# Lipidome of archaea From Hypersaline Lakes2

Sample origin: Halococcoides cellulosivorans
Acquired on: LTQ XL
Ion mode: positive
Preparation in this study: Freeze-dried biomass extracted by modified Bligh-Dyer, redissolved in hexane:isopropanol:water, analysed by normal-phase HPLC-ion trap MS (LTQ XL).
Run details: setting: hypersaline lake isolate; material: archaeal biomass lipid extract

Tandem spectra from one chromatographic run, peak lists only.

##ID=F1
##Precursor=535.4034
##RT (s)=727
Ion m/z,Relative intensity
491.501,121
448.521,37
447.413,127
386.264,54
385.234,253
342.377,87
341.264,478
339.332,33
284.287,111
283.211,999
265.313,97
239.186,35
221.203,87
195.217,46
178.218,40
177.179,307
133.151,348
//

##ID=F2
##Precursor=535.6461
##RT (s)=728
Ion m/z,Relative intensity
533.511,36
492.412,36
491.461,121
448.508,35
447.372,142
386.345,74
385.191,257
342.415,109
341.282,488
339.260,47
297.371,64
284.354,121
283.250,999
265.249,100
253.196,32
239.299,31
221.185,101
177.120,354
133.081,384
//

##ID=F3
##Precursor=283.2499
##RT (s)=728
Ion m/z,Relative intensity
239.091,121
221.179,118
195.205,237
178.174,93
177.159,999
133.173,758
89.126,663
//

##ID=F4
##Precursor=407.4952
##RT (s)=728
Ion m/z,Relative intensity
361.406,243
360.357,999
//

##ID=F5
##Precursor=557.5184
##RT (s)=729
Ion m/z,Relative intensity
555.591,999
541.354,78
540.406,44
539.583,125
538.608,609
537.409,61
521.245,79
477.544,49
//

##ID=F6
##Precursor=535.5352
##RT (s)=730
Ion m/z,Relative intensity
491.532,128
447.422,154
445.518,32
386.353,58
385.225,225
383.324,30
342.422,84
341.261,432
339.407,50
297.338,80
284.309,100
283.193,999
265.261,107
239.162,37
221.243,78
195.186,42
177.136,329
133.132,369
//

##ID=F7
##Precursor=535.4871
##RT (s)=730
Ion m/z,Relative intensity
492.546,36
491.473,98
447.421,138
386.278,56
385.227,220
383.392,30
342.379,116
341.252,405
339.355,43
297.372,60
284.328,124
283.206,999
265.286,115
253.275,31
239.175,49
221.250,81
195.229,44
177.199,374
133.152,328
//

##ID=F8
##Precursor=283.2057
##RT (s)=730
Ion m/z,Relative intensity
265.148,98
240.159,36
239.139,93
221.159,99
195.168,159
177.201,999
134.172,74
107.146,31
//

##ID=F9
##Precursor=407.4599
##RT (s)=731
Ion m/z,Relative intensity
361.415,256
360.429,999
//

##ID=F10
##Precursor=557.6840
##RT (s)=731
Ion m/z,Relative intensity
555.550,999
541.379,90
539.458,105
538.586,259
537.897,39
521.258,55
477.402,66
//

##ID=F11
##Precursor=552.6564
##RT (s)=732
Ion m/z,Relative intensity
536.433,342
535.465,999
534.730,184
533.564,307
//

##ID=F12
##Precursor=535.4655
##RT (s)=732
Ion m/z,Relative intensity
492.489,41
491.591,67
448.407,37
447.463,105
386.449,54
385.329,201
341.401,373
339.375,73
284.265,108
283.322,999
265.206,86
221.162,94
195.250,50
177.127,306
133.091,356
//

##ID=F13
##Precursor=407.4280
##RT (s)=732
Ion m/z,Relative intensity
361.398,236
360.358,999
//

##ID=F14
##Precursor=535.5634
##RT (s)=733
Ion m/z,Relative intensity
533.419,41
492.462,31
491.506,70
448.479,42
447.523,108
445.491,30
386.454,50
385.349,224
383.293,48
342.303,76
341.362,305
339.367,107
284.300,130
283.278,999
265.168,105
239.285,41
221.091,106
195.146,46
178.134,31
177.122,361
134.154,34
133.101,367
//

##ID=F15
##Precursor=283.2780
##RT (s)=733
Ion m/z,Relative intensity
265.284,88
240.221,32
239.268,119
221.194,108
196.204,50
178.158,47
177.220,999
//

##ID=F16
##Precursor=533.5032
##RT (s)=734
Ion m/z,Relative intensity
489.487,100
445.409,82
383.253,122
340.376,57
339.266,297
284.311,95
283.235,999
265.266,86
239.213,34
221.256,68
177.177,282
133.168,279
//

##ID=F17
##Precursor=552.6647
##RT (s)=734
Ion m/z,Relative intensity
536.561,301
535.517,999
534.468,182
533.496,479
//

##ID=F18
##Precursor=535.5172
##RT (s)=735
Ion m/z,Relative intensity
491.526,80
489.499,39
447.445,108
445.488,47
386.434,43
385.362,172
383.330,79
342.375,55
341.310,322
340.421,44
339.317,121
284.262,140
283.214,999
265.205,76
239.287,45
221.214,87
195.207,42
177.200,273
133.159,337
//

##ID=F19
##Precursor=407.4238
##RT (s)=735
Ion m/z,Relative intensity
405.448,50
389.375,59
361.441,999
//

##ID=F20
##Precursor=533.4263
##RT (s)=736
Ion m/z,Relative intensity
489.455,71
445.543,96
383.319,140
340.374,71
339.316,324
284.332,102
283.186,999
265.281,91
239.253,43
195.232,46
133.174,311
//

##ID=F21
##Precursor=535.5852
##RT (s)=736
Ion m/z,Relative intensity
533.430,64
517.338,34
491.472,85
489.439,43
447.396,92
445.467,43
386.410,48
385.438,148
383.261,59
341.374,279
339.357,155
284.295,141
283.281,999
265.271,83
239.248,40
221.107,82
195.118,50
178.170,30
177.095,309
133.173,359
//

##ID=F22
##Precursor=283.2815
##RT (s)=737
Ion m/z,Relative intensity
265.241,156
239.114,177
221.097,163
195.207,338
178.178,106
177.146,999
133.151,864
89.081,621
//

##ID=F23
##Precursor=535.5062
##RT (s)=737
Ion m/z,Relative intensity
491.670,67
489.436,39
386.289,42
385.339,137
383.340,80
342.283,57
341.374,242
340.332,46
339.290,194
284.262,119
283.212,999
265.198,88
239.189,38
221.225,74
195.196,41
178.169,33
177.226,319
133.150,349
111.145,31
//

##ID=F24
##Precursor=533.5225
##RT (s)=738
Ion m/z,Relative intensity
489.401,80
445.420,71
383.346,144
339.362,277
284.240,122
283.200,999
265.176,70
239.220,48
221.168,89
195.158,48
177.109,312
133.148,296
//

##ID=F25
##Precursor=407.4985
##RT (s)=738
Ion m/z,Relative intensity
361.444,227
360.375,999
//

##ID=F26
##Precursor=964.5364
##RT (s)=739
Ion m/z,Relative intensity
948.289,159
947.196,618
929.637,151
928.812,180
861.238,239
842.946,355
775.218,319
758.038,163
756.981,735
690.333,114
689.175,380
672.121,220
670.942,999
604.240,140
603.264,591
585.956,338
584.914,867
584.159,126
518.312,133
517.156,634
500.019,168
499.057,936
498.324,196
431.172,442
412.782,691
345.175,364
326.967,800
240.903,417
//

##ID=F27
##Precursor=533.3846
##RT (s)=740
Ion m/z,Relative intensity
489.544,60
445.434,116
383.263,109
340.235,49
339.210,342
284.341,103
283.211,999
265.267,74
221.175,61
177.175,262
133.178,336
//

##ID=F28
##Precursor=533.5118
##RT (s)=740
Ion m/z,Relative intensity
490.491,31
489.510,86
445.496,94
384.389,38
383.354,113
340.330,56
339.275,296
284.312,97
283.236,999
265.268,83
239.239,43
221.201,69
195.157,55
133.146,289
//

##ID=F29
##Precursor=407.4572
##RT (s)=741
Ion m/z,Relative intensity
361.447,255
360.389,999
//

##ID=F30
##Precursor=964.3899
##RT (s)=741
Ion m/z,Relative intensity
948.293,141
947.205,489
929.132,136
861.148,214
842.913,376
775.179,317
757.980,196
756.935,738
690.262,153
689.259,465
672.081,145
671.038,863
670.384,248
604.111,223
603.142,585
586.023,255
584.858,999
517.222,605
499.915,129
498.948,899
498.182,125
431.136,426
412.947,594
412.178,137
345.239,295
326.858,767
259.088,129
240.909,390
//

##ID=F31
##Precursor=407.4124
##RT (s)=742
Ion m/z,Relative intensity
360.435,999
//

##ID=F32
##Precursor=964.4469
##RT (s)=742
Ion m/z,Relative intensity
948.254,130
947.258,615
928.692,235
862.276,188
861.186,315
844.098,158
843.018,502
775.220,282
758.073,219
757.007,720
689.225,368
672.037,219
671.068,976
670.446,140
604.181,165
603.212,800
585.980,165
584.962,999
584.360,129
518.275,122
517.265,778
498.945,999
498.227,157
431.123,569
412.873,709
345.249,337
327.100,669
240.984,439
//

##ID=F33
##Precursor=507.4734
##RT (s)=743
Ion m/z,Relative intensity
464.535,42
463.429,100
419.408,154
358.307,56
357.276,305
314.360,91
313.284,487
284.247,112
283.272,999
269.249,64
265.204,84
239.246,46
221.180,95
195.220,34
133.139,347
//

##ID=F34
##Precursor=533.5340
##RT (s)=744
Ion m/z,Relative intensity
489.349,79
446.521,43
445.422,103
384.465,33
383.311,120
339.350,286
284.219,95
283.212,999
265.207,54
221.144,49
195.106,44
177.069,317
133.128,333
//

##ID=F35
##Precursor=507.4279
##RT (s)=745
Ion m/z,Relative intensity
463.477,182
419.480,142
358.358,93
357.270,293
314.370,102
313.260,533
284.316,134
283.294,999
269.244,51
265.307,107
239.283,55
221.151,91
177.126,358
133.133,392
//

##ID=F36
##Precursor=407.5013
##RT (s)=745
Ion m/z,Relative intensity
361.347,259
360.358,999
//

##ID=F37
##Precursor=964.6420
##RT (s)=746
Ion m/z,Relative intensity
948.289,167
947.202,595
929.102,170
861.148,237
844.112,111
843.054,363
775.240,262
758.113,169
757.198,498
756.525,187
689.146,308
672.100,209
670.894,999
604.191,145
603.266,600
586.066,147
585.004,758
584.283,232
518.364,106
517.119,550
500.098,125
499.048,752
498.430,241
431.254,500
412.731,721
345.176,275
326.957,765
240.863,374
//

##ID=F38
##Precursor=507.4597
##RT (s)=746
Ion m/z,Relative intensity
505.366,38
464.393,35
463.412,104
419.465,160
358.368,57
357.263,302
313.284,548
284.210,109
283.277,999
269.295,71
265.188,101
221.169,88
195.170,33
177.187,386
//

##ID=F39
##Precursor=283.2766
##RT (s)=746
Ion m/z,Relative intensity
265.205,189
239.234,140
221.231,118
178.019,49
177.166,999
133.126,918
//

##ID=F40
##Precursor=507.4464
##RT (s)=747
Ion m/z,Relative intensity
463.462,134
420.458,31
419.385,146
358.341,77
357.279,299
313.295,550
284.270,110
283.214,999
269.273,72
265.239,107
221.182,119
195.151,38
177.108,348
133.131,403
//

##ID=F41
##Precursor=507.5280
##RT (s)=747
Ion m/z,Relative intensity
505.390,35
463.405,146
420.492,38
419.399,143
358.350,49
357.338,307
314.331,80
313.329,524
284.209,100
283.177,999
269.311,51
265.252,102
221.155,89
195.162,43
178.166,32
177.138,370
133.111,367
//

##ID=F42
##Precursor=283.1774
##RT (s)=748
Ion m/z,Relative intensity
265.152,282
239.170,81
221.280,120
195.154,233
178.182,63
177.230,999
134.094,47
89.102,548
//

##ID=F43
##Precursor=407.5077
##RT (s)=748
Ion m/z,Relative intensity
360.426,999
//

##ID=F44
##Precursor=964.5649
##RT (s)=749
Ion m/z,Relative intensity
948.282,218
947.177,487
861.265,286
843.144,322
842.366,108
775.195,196
757.992,222
757.054,533
756.311,122
690.253,127
689.171,349
672.098,217
670.976,724
604.197,136
603.183,493
586.076,251
584.792,999
518.185,108
517.245,609
500.125,152
499.008,842
498.246,153
431.124,386
413.051,564
412.346,330
345.196,331
326.846,811
240.974,384
//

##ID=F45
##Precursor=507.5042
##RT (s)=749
Ion m/z,Relative intensity
463.487,132
420.458,34
419.403,161
358.336,47
357.290,329
313.338,551
284.273,100
283.223,999
265.205,84
239.161,32
221.212,85
195.249,54
177.142,382
133.149,414
//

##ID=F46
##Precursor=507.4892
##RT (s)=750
Ion m/z,Relative intensity
464.558,34
463.480,133
358.304,69
357.245,299
314.373,100
313.271,550
284.336,103
283.259,999
269.311,73
265.297,102
239.252,37
221.219,99
177.158,344
133.080,401
//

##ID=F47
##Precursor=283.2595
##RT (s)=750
Ion m/z,Relative intensity
265.212,176
239.246,267
221.208,105
195.157,103
177.069,999
134.151,77
//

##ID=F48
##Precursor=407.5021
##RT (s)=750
Ion m/z,Relative intensity
361.364,267
360.412,999
//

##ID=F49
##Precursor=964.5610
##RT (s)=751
Ion m/z,Relative intensity
948.121,249
947.163,526
929.138,106
862.452,95
861.090,183
843.206,284
775.275,186
758.030,189
756.971,622
690.292,105
689.290,310
672.089,169
670.955,999
604.220,147
603.231,529
585.981,216
584.932,874
584.325,82
517.200,677
500.128,101
498.921,862
431.106,370
413.898,115
412.722,635
345.171,323
327.065,631
326.271,94
241.021,389
//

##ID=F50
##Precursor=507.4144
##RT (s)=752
Ion m/z,Relative intensity
464.549,42
463.446,140
419.445,191
358.286,60
357.271,322
314.347,106
313.327,539
284.282,110
283.179,999
269.227,65
265.287,78
239.195,43
225.093,32
221.276,89
177.151,405
//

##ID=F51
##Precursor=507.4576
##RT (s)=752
Ion m/z,Relative intensity
464.449,33
463.403,142
420.511,38
419.425,146
358.315,76
357.315,270
314.339,94
313.337,480
284.208,106
283.153,999
269.297,48
265.224,101
239.201,35
221.262,89
195.228,33
177.182,323
133.175,410
//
